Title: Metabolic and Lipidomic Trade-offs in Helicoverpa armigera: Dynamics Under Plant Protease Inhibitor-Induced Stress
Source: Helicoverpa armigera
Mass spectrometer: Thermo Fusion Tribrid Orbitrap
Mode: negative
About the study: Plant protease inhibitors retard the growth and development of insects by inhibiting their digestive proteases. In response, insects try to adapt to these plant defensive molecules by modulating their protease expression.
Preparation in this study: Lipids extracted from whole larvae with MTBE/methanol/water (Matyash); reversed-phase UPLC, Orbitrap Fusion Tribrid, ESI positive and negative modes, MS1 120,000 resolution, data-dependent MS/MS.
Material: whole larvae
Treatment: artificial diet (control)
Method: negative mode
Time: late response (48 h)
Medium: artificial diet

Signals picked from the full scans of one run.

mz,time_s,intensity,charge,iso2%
580.8656,396,3.1e4,-,-
572.8520,396,3.0e4,-,-
786.8435,396,2.4e4,-,-
432.8651,396,2.3e4,-,-
362.2832,396,1.9e4,-,-
655.3613,396,1.8e4,-,-
605.8880,396,1.8e4,-,-
364.8776,396,1.8e4,-,-
776.8147,396,1.3e4,-,-
644.8519,396,1.3e4,-,-
506.8613,396,1.0e4,-,-
327.2904,396,1.0e4,-,-
918.8062,396,9.1e3,-,-
798.8046,396,9.0e3,-,-
669.2809,398,6.7e4,1,-
238.9316,398,5.0e4,-,-
714.8440,398,4.8e4,1,-
333.9380,398,2.5e4,-,-
704.8155,398,2.0e4,-,-
502.8495,398,1.9e4,-,-
527.8714,398,1.4e4,-,-
366.8747,398,1.2e4,-,-
808.8342,398,1.1e4,-,-
734.8294,398,1.1e4,-,-
372.3119,398,1.1e4,-,-
928.8351,398,1.0e4,-,-
564.9367,398,1.0e4,-,-
435.8938,398,9.7e3,-,-
307.1915,398,9.2e3,-,-
619.4218,400,3.8e4,1,-
500.8526,400,2.6e4,-,-
860.8478,400,2.5e4,-,-
640.8396,400,2.3e4,-,-
594.8431,400,2.1e4,-,-
570.8369,400,1.7e4,-,-
296.8902,400,1.6e4,-,-
772.8029,400,1.3e4,-,-
528.8526,400,9.8e3,-,-
648.8530,401,2.4e4,-,-
854.8305,401,1.4e4,-,-
634.8904,401,1.3e4,-,-
579.8725,401,1.1e4,-,-
725.8762,401,1.0e4,-,-
298.8872,401,1.0e4,-,-
496.9492,403,1.3e4,-,-
596.3934,405,3.4e4,1,-
737.2545,407,7.2e4,1,-
805.2419,407,4.5e4,1,-
637.4328,407,3.6e4,1,-
873.2292,407,3.4e4,1,-
550.2820,407,3.1e4,-,-
523.2629,407,3.0e4,1,26
941.2163,407,2.4e4,1,-
727.2258,407,2.2e4,-,-
659.2384,407,2.1e4,-,-
591.2507,407,1.9e4,-,-
850.8187,407,1.8e4,-,-
795.2135,407,1.5e4,-,-
367.9064,407,1.5e4,-,-
863.2005,407,1.2e4,-,-
731.2373,407,1.0e4,-,-
1009.2042,408,1.5e4,-,-
897.6499,408,9.9e3,-,-
500.3955,408,9.1e3,-,-
591.3211,410,2.0e4,-,-
439.8883,410,1.7e4,-,-
400.1557,412,6.9e4,-,-
338.1972,412,5.4e4,-,-
494.3336,412,4.5e4,1,-
1020.6606,412,4.0e4,1,23
475.3271,412,3.4e4,1,-
514.3748,412,3.1e4,-,-
499.3638,412,2.5e4,1,-
525.3799,412,2.3e4,-,-
478.3309,412,2.1e4,-,-
249.9638,412,1.5e4,-,-
1042.6423,412,1.5e4,1,-
551.3052,412,1.4e4,-,-
663.1576,412,1.2e4,-,-
855.5269,412,9.6e3,-,-
856.5333,412,9.5e3,-,-
393.3011,412,9.0e3,-,-
589.4475,414,7.1e4,1,-
559.3076,414,6.0e4,-,-
371.1530,414,5.8e4,-,-
594.3959,414,5.4e4,1,-
361.1632,414,5.1e4,-,-
374.1320,414,3.6e4,-,-
473.2826,414,3.4e4,-,-
433.1127,414,2.9e4,-,-
442.1664,414,2.5e4,-,-
423.1456,414,2.4e4,-,-
430.1132,414,2.3e4,-,-
755.5316,414,2.2e4,-,-
695.2827,414,2.2e4,1,-
657.4221,414,2.0e4,-,-
427.1142,414,1.7e4,-,-
763.2703,414,1.7e4,1,-
462.3203,414,1.6e4,-,-
431.1116,414,1.6e4,-,-
